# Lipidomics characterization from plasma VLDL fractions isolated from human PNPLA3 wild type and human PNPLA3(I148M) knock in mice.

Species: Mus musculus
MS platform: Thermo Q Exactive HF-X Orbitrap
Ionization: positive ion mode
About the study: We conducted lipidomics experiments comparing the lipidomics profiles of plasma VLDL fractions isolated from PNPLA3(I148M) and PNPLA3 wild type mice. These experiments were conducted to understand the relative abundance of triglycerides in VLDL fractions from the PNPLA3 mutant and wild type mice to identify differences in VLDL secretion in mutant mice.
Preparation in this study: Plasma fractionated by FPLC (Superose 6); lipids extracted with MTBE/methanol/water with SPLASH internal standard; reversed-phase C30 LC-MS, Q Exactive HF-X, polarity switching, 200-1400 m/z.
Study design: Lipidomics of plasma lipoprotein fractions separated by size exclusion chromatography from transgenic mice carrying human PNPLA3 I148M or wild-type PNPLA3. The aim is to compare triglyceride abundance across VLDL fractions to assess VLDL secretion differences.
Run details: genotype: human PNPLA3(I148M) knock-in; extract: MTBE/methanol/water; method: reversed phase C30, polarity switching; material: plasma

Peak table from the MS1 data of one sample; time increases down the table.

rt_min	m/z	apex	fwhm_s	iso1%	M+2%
0.13	201.0084	2.4e5	4	-	-
0.13	256.0867	2.1e5	4	-	-
0.83	290.0746	9.7e4	48	-	-
0.87	261.0659	4.1e5	4	-	-
0.87	201.0084	2.7e5	4	-	-
0.87	256.0867	2.5e5	4	-	-
0.92	355.9343	3.8e5	48	-	-
0.99	313.9962	3.2e5	7	-	-
0.99	256.8206	2.4e5	4	-	-
0.99	272.9697	2.4e5	6	-	-
0.99	314.7792	2.1e5	5	-	-
0.99	430.6968	1.9e5	5	-	-
0.99	254.8237	1.8e5	4	-	-
0.99	374.7353	1.6e5	4	-	-
0.99	490.6524	1.5e5	4	-	-
0.99	312.7821	1.3e5	4	-	-
0.99	434.6912	1.2e5	4	-	-
1.01	443.3345	4.1e5	10	26	-
1.01	399.3083	3.8e5	9	18	-
1.01	208.1544	3.2e5	7	-	-
1.01	218.9197	2.9e5	5	-	-
1.01	206.8940	2.7e5	4	-	-
1.01	388.2542	2.6e5	12	-	-
1.01	487.3609	2.5e5	10	29	-
1.01	429.3190	2.5e5	10	-	-
1.01	415.3032	2.2e5	10	-	-
1.01	349.1834	2.1e5	5	-	-
1.01	385.2925	2.0e5	11	-	-
1.01	457.3501	1.9e5	10	-	-
1.01	208.8911	1.7e5	4	-	-
1.01	316.7763	1.6e5	6	-	-
1.01	531.3872	1.5e5	8	-	-
1.01	241.0836	1.4e5	4	-	-
1.01	284.9101	1.4e5	7	-	-
1.01	473.3452	1.3e5	10	-	-
1.01	413.3239	1.2e5	8	-	-
1.01	575.4135	1.2e5	14	-	-
1.01	274.8812	1.1e5	9	-	-
1.01	428.6996	1.1e5	4	-	-
1.01	784.4407	1.1e5	4	-	-
1.01	780.4463	1.1e5	4	-	-
1.01	393.2098	1.1e5	6	-	-
1.01	501.3765	1.1e5	7	-	-
1.01	240.1524	1.0e5	15	-	-
1.02	341.2663	2.6e5	13	-	-
1.02	369.2979	1.3e5	14	-	-
1.02	289.1258	1.2e5	6	-	-
1.02	303.1414	9.9e4	8	-	-
1.04	313.2348	1.2e5	12	-	-
1.04	294.9390	1.1e5	11	-	-
1.05	259.1153	3.3e5	7	-	-
1.05	215.0794	1.7e5	12	-	-
1.05	231.0842	1.3e5	15	-	-
1.05	254.1603	1.3e5	18	-	-
1.05	346.0094	1.1e5	9	-	-
1.07	215.0891	3.9e5	9	-	-
1.07	245.1357	3.7e5	7	-	-
1.07	255.1064	3.6e5	23	-	-
1.07	275.1464	3.3e5	7	-	-
1.07	257.0997	3.3e5	6	-	-
1.07	240.1445	2.0e5	10	-	-
1.07	296.1706	1.9e5	13	-	-
1.07	226.1650	1.2e5	11	-	-
1.07	342.2640	1.2e5	9	-	-
1.07	269.0647	1.1e5	12	-	-
1.07	210.1338	1.1e5	10	-	-
1.07	284.1706	1.1e5	6	-	-
1.08	229.1048	3.7e5	8	-	-
1.08	259.1516	2.6e5	9	-	-
1.08	240.1806	2.2e5	16	-	-
1.08	269.0996	1.6e5	6	-	-
1.08	273.1313	1.5e5	13	-	-
1.08	277.1048	1.3e5	15	-	-
1.10	432.2806	2.4e5	10	-	-
1.10	457.2774	2.2e5	17	-	-
1.10	263.1254	2.0e5	12	-	-
1.10	205.1447	1.9e5	13	-	-
1.10	327.2017	1.4e5	10	-	-
1.10	289.1622	1.4e5	18	-	-
1.10	290.2114	1.2e5	18	-	-
1.12	303.1179	1.8e5	23	-	-
1.12	284.1490	1.4e5	9	-	-
1.12	255.0854	1.3e5	9	-	-
1.13	255.1203	3.0e5	9	-	-
1.13	209.1009	2.8e5	13	-	-
1.13	301.1621	2.5e5	10	-	-
1.13	271.1152	2.5e5	11	-	-
1.13	283.1519	2.4e5	12	-	-
1.13	325.1621	2.2e5	15	-	-
1.13	258.1699	2.1e5	11	-	-
1.13	329.1935	2.0e5	16	-	-
1.13	287.1465	1.9e5	14	-	-
1.13	267.1199	1.8e5	9	-	-
1.13	216.1595	1.8e5	13	-	-
1.13	241.1047	1.8e5	9	-	-
1.13	329.1571	1.7e5	12	-	-
1.13	239.0891	1.7e5	9	-	-
1.13	323.1464	1.6e5	14	-	-
1.13	242.1751	1.2e5	16	-	-
1.13	341.1572	1.1e5	10	-	-
1.13	296.2069	9.9e4	10	-	-
1.13	225.1101	9.8e4	9	-	-
1.15	265.1410	4.0e5	9	-	-
1.15	340.1366	3.7e5	9	-	-
1.15	266.1728	3.5e5	11	-	-
1.15	295.1588	3.0e5	8	-	-
1.15	260.2011	2.5e5	13	-	-
1.15	210.1701	2.5e5	11	-	-
1.15	235.1303	2.0e5	13	-	-
1.15	250.1655	2.0e5	12	-	-
1.15	299.1467	2.0e5	10	-	-
1.15	222.1470	1.8e5	11	-	-
1.15	244.1544	1.5e5	14	-	-
1.15	275.1100	1.4e5	15	-	-
1.15	268.2270	1.3e5	12	-	-
1.15	367.1726	1.3e5	6	-	-
1.15	279.1205	1.1e5	7	-	-
1.15	283.0803	1.1e5	8	-	-
1.15	252.1576	1.1e5	7	-	-
1.15	307.0314	1.1e5	72	-	-
1.16	251.1254	2.4e5	13	-	-
1.16	287.1828	2.1e5	10	-	-
1.16	269.1725	2.1e5	19	-	-
1.16	313.1620	1.8e5	12	-	-
1.16	245.1153	1.7e5	9	-	-
1.16	311.1836	1.5e5	24	-	-
1.16	241.1428	1.2e5	12	-	-
1.16	246.1701	1.2e5	17	-	-
1.16	327.1414	1.1e5	10	-	-
1.16	237.1480	1.1e5	13	-	-
1.18	230.1752	3.4e5	11	-	-
1.18	259.0942	3.2e5	16	-	-
1.18	280.1759	3.0e5	11	-	-
1.18	206.1178	2.4e5	10	-	-
1.18	294.1913	1.7e5	12	-	-
1.18	307.1516	1.6e5	13	-	-
1.18	212.1646	1.5e5	14	-	-
1.18	246.1854	1.4e5	13	-	-
1.18	415.1686	1.4e5	7	-	-
1.18	290.1961	1.4e5	13	-	-
1.18	263.1621	1.4e5	13	-	-
1.18	221.1539	1.2e5	9	-	-
1.18	466.1756	1.1e5	9	-	-
1.18	288.1803	1.1e5	13	-	-
1.18	351.1776	1.1e5	8	-	-
1.18	373.2197	1.1e5	12	-	-
1.18	339.1778	9.9e4	18	-	-
1.19	267.1572	2.5e5	13	-	-
1.19	256.1542	2.3e5	12	-	-
1.19	575.2311	2.1e5	7	-	-
1.19	206.1541	2.0e5	15	-	-
1.19	204.1748	1.7e5	17	-	-
1.19	309.2271	1.7e5	14	-	-
1.19	238.1784	1.6e5	8	-	-
1.19	249.1466	1.5e5	13	-	-
1.19	238.1651	1.5e5	11	-	-
1.19	268.2119	1.5e5	9	-	-
1.19	324.2380	1.5e5	13	-	-
1.19	291.1567	1.5e5	10	-	-
1.19	297.1310	1.5e5	11	-	-
1.19	213.1483	1.4e5	10	-	-
1.19	337.1979	1.4e5	12	-	-
1.19	325.1989	1.3e5	20	-	-
1.19	228.1384	1.3e5	8	-	-
1.19	232.1545	1.3e5	17	-	-
1.19	227.1268	1.2e5	14	-	-
1.19	254.0941	1.1e5	11	-	-
1.19	300.2169	1.1e5	20	-	-
1.19	286.2013	1.0e5	16	-	-
1.19	269.2092	1.0e5	14	-	-
1.19	297.2041	9.8e4	26	-	-
1.21	252.2170	4.2e5	12	-	-
1.21	243.1567	4.1e5	10	-	-
1.21	257.1722	3.2e5	10	-	-
1.21	225.1488	2.6e5	12	-	-
1.21	321.1661	2.4e5	7	-	-
1.21	318.1910	2.4e5	11	-	-
1.21	309.1672	2.2e5	14	-	-
1.21	234.1854	2.1e5	12	-	-
1.21	350.1810	2.0e5	9	-	-
1.21	281.1729	2.0e5	13	-	-
1.21	238.2013	1.9e5	10	-	-
1.21	292.1756	1.8e5	11	-	-
1.21	308.2067	1.8e5	11	-	-
1.21	254.1371	1.8e5	10	-	-
1.21	239.1640	1.7e5	9	-	-
1.21	311.1464	1.7e5	13	-	-
1.21	292.2118	1.7e5	10	-	-
1.21	301.1983	1.5e5	9	-	-
1.21	284.1855	1.5e5	14	-	-
1.21	220.1697	1.5e5	14	-	-
1.21	296.2432	1.4e5	8	-	-
1.21	295.1883	1.4e5	25	-	-
1.21	369.1882	1.3e5	7	-	-
1.21	537.2311	1.3e5	5	-	-
1.21	378.2123	1.3e5	16	-	-
1.21	327.1781	1.2e5	24	-	-
1.21	288.1957	1.2e5	10	-	-
1.21	228.2323	1.2e5	18	-	-
1.21	228.1595	1.2e5	13	-	-
